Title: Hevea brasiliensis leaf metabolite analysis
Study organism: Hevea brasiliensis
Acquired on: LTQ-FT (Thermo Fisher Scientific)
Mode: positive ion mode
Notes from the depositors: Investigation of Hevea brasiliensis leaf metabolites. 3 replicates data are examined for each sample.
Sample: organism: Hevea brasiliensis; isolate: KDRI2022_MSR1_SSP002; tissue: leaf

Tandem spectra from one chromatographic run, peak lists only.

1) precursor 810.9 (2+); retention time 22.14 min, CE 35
666.1:14 680.1:53 722.4:8 736.6:100 737.5:9 788.1:21 793.2:8 1065.5:7 1164.5:18 1165.6:10

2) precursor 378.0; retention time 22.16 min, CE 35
310.0:100

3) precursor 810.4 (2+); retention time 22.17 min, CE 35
666.1:13 679.8:28 680.5:25 722.6:14 736.5:100 737.4:8 788.1:17 1065.4:7 1164.5:18 1165.5:9

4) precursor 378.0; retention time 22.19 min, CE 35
310.0:100

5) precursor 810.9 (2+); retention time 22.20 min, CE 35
666.1:22 680.1:75 722.6:25 736.4:100 737.1:74 788.1:35 1065.5:13 1164.5:29 1165.5:16 1221.5:13

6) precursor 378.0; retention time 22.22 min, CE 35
310.0:100

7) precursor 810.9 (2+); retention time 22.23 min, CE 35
666.0:24 680.1:79 722.4:13 723.0:12 736.4:100 737.0:66 788.1:30 793.2:12 1164.5:29 1165.6:14

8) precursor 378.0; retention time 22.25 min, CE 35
310.0:100

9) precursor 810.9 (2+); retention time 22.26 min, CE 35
666.1:23 680.1:87 722.6:26 736.4:100 737.0:81 788.0:21 788.6:15 793.2:14 1164.5:29 1165.5:16

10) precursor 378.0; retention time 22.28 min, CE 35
310.0:100

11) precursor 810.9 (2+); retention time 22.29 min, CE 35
666.1:16 679.8:29 680.4:25 722.3:10 736.6:100 737.4:8 788.1:18 1164.5:18 1165.6:10 1221.6:8

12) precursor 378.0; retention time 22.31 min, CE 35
310.0:100

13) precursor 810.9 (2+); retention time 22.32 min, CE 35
665.8:14 679.8:50 680.4:44 722.4:18 736.4:100 737.0:81 787.9:19 788.6:15 1164.5:25 1165.5:16

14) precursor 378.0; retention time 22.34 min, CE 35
310.0:100

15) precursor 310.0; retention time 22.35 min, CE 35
176.9:6 202.0:8 204.0:19 209.1:6 244.0:27 245.2:7 246.1:59 247.1:9 267.9:52 282.0:100

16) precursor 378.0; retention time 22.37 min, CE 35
310.0:100

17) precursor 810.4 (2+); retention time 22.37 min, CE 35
666.1:23 680.0:91 722.7:26 736.4:100 737.0:76 788.1:26 793.6:14 1164.5:28 1165.5:15 1221.6:11

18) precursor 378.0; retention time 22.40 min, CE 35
310.0:100

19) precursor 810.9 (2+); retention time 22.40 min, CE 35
666.1:14 680.1:51 722.6:15 736.6:100 737.5:8 788.1:18 1065.5:9 1164.5:17 1165.6:9 1221.6:9

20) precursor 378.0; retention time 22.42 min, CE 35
310.0:100

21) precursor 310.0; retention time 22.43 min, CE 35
177.0:6 202.0:11 203.9:19 209.1:6 244.1:28 245.2:10 246.1:52 247.2:8 267.9:52 282.0:100

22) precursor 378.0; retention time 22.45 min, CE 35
310.0:100

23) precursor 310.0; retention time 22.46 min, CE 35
202.0:10 204.0:21 208.1:6 209.1:7 244.1:29 245.1:6 246.0:58 247.0:8 267.9:54 282.0:100

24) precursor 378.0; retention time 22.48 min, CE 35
310.0:100

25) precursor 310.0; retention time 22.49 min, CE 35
177.0:6 202.0:10 204.0:19 209.1:6 244.1:28 245.2:10 246.1:56 247.2:8 267.9:53 282.0:100

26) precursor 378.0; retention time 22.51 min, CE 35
309.9:100

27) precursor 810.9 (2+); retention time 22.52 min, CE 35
666.1:20 679.9:50 680.5:34 722.6:21 736.4:100 737.0:69 787.9:17 788.6:13 1164.5:25 1165.6:15

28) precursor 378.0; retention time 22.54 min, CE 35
310.0:100

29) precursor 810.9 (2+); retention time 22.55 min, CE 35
666.1:15 680.1:49 722.7:14 736.6:100 787.9:10 788.5:9 793.2:9 1065.5:7 1164.5:17 1165.6:9

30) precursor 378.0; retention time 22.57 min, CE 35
310.0:100
